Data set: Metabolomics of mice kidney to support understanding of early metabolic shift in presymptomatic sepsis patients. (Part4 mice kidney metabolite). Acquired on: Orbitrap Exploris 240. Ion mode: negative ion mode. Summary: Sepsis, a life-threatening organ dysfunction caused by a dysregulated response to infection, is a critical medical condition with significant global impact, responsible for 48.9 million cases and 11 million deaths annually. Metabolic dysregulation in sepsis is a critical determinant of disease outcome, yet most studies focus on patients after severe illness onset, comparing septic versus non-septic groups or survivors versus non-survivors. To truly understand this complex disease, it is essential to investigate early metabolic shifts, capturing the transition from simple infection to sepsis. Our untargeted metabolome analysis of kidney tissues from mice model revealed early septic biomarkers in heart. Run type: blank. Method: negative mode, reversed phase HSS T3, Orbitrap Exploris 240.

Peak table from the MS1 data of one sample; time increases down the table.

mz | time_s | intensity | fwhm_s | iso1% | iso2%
173.876 | 764 | 3.4e4 | 9 | - | -
155.897 | 764 | 3.2e4 | 5 | - | -
211.925 | 764 | 2.6e4 | 8 | - | -
209.919 | 765 | 4.5e4 | 9 | - | -
624.755 | 765 | 3.9e4 | 36 | - | -
728.811 | 765 | 3.2e4 | 4 | - | -
744.784 | 765 | 3.2e4 | 5 | - | -
583.811 | 765 | 3.0e4 | 13 | - | -
327.831 | 765 | 5.0e4 | 38 | - | -
190.888 | 765 | 4.3e4 | 43 | - | -
164.836 | 765 | 3.4e4 | 20 | - | -
624.707 | 765 | 3.4e4 | 11 | - | -
297.925 | 765 | 3.2e4 | 11 | - | -
251.852 | 765 | 3.0e4 | 4 | - | -
624.805 | 765 | 2.6e4 | 17 | - | -
265.148 | 766 | 4.3e4 | 66 | - | -
204.018 | 766 | 4.1e4 | 22 | - | -
135.895 | 767 | 3.5e4 | 11 | - | -
488.779 | 767 | 3.4e4 | 7 | - | -
290.890 | 767 | 3.3e4 | 9 | - | -
251.915 | 767 | 3.1e4 | 5 | - | -
236.879 | 767 | 2.9e4 | 9 | - | -
131.944 | 767 | 4.7e4 | 75 | - | -
159.887 | 767 | 3.8e4 | 20 | - | -
522.776 | 767 | 3.4e4 | 14 | - | -
123.911 | 767 | 3.2e4 | 3 | - | -
336.879 | 767 | 3.0e4 | 7 | - | -
355.849 | 767 | 2.5e4 | 3 | - | -
414.851 | 768 | 3.7e4 | 26 | - | -
384.874 | 768 | 3.2e4 | 7 | - | -
463.891 | 768 | 3.2e4 | 7 | - | -
193.839 | 768 | 3.1e4 | 10 | - | -
535.807 | 768 | 2.9e4 | 12 | - | -
480.811 | 769 | 4.8e4 | 200 | - | -
266.896 | 769 | 4.3e4 | 11 | - | -
274.960 | 769 | 3.7e4 | 11 | - | -
306.859 | 769 | 3.1e4 | 7 | - | -
117.000 | 769 | 3.0e4 | 6 | - | -
324.835 | 769 | 4.7e4 | 22 | - | -
518.831 | 769 | 3.6e4 | 5 | - | -
136.906 | 769 | 3.0e4 | 51 | - | -
154.974 | 769 | 2.7e4 | 8 | - | -
433.872 | 769 | 2.5e4 | 7 | - | -
223.901 | 770 | 1.0e5 | 10 | - | -
120.908 | 770 | 5.1e4 | 19 | - | -
175.961 | 770 | 4.7e4 | 5 | - | -
464.803 | 770 | 3.1e4 | 4 | - | -
229.862 | 771 | 4.6e4 | 38 | - | -
215.934 | 771 | 4.6e4 | 13 | - | -
115.903 | 771 | 3.3e4 | 7 | - | -
197.808 | 771 | 3.1e4 | 13 | - | -
201.958 | 771 | 2.6e4 | 4 | - | -
219.951 | 771 | 8.6e4 | 5 | - | -
250.884 | 771 | 3.7e4 | 12 | - | -
155.897 | 771 | 3.6e4 | 5 | - | -
325.906 | 771 | 3.5e4 | 9 | - | -
418.846 | 771 | 3.4e4 | 16 | - | -
425.170 | 772 | 4.5e4 | 47 | - | -
349.903 | 772 | 4.1e4 | 16 | - | -
251.915 | 772 | 3.4e4 | 5 | - | -
203.844 | 772 | 2.8e4 | 6 | - | -
128.871 | 772 | 2.6e4 | 12 | - | -
319.890 | 773 | 3.0e4 | 4 | - | -
604.792 | 773 | 4.9e4 | 123 | - | -
507.876 | 773 | 4.5e4 | 131 | - | -
343.893 | 773 | 3.2e4 | 13 | - | -
101.981 | 773 | 2.8e4 | 9 | - | -
176.949 | 774 | 3.0e4 | 9 | - | -
367.877 | 774 | 3.0e4 | 12 | - | -
246.908 | 774 | 2.9e4 | 3 | - | -
147.935 | 774 | 2.5e4 | 10 | - | -
166.994 | 775 | 3.7e4 | 32 | - | -
199.887 | 775 | 3.5e4 | 16 | - | -
594.838 | 775 | 3.4e4 | 24 | - | -
231.871 | 775 | 3.1e4 | 7 | - | -
193.997 | 775 | 3.0e4 | 6 | - | -
306.925 | 775 | 3.0e4 | 6 | - | -
335.881 | 775 | 2.8e4 | 14 | - | -
657.717 | 775 | 3.5e4 | 28 | - | -
289.895 | 775 | 3.4e4 | 47 | - | -
251.852 | 775 | 3.1e4 | 11 | - | -
667.703 | 775 | 3.1e4 | 7 | - | -
115.957 | 775 | 3.0e4 | 5 | - | -
261.881 | 775 | 3.0e4 | 6 | - | -
468.816 | 775 | 2.8e4 | 11 | - | -
349.867 | 776 | 4.6e4 | 38 | - | -
669.749 | 776 | 2.8e4 | 8 | - | -
119.033 | 776 | 2.8e4 | 6 | - | -
172.830 | 776 | 2.6e4 | 5 | - | -
641.777 | 777 | 4.0e4 | 11 | - | -
178.904 | 777 | 3.0e4 | 5 | - | -
219.951 | 777 | 1.2e5 | 17 | - | -
610.809 | 777 | 4.4e4 | 67 | - | -
224.909 | 777 | 3.8e4 | 11 | - | -
154.974 | 777 | 3.3e4 | 11 | - | -
324.846 | 777 | 2.7e4 | 7 | - | -
556.720 | 777 | 2.6e4 | 3 | - | -
483.792 | 777 | 2.6e4 | 6 | - | -
130.984 | 778 | 3.6e4 | 18 | - | -
141.936 | 778 | 3.6e4 | 10 | - | -
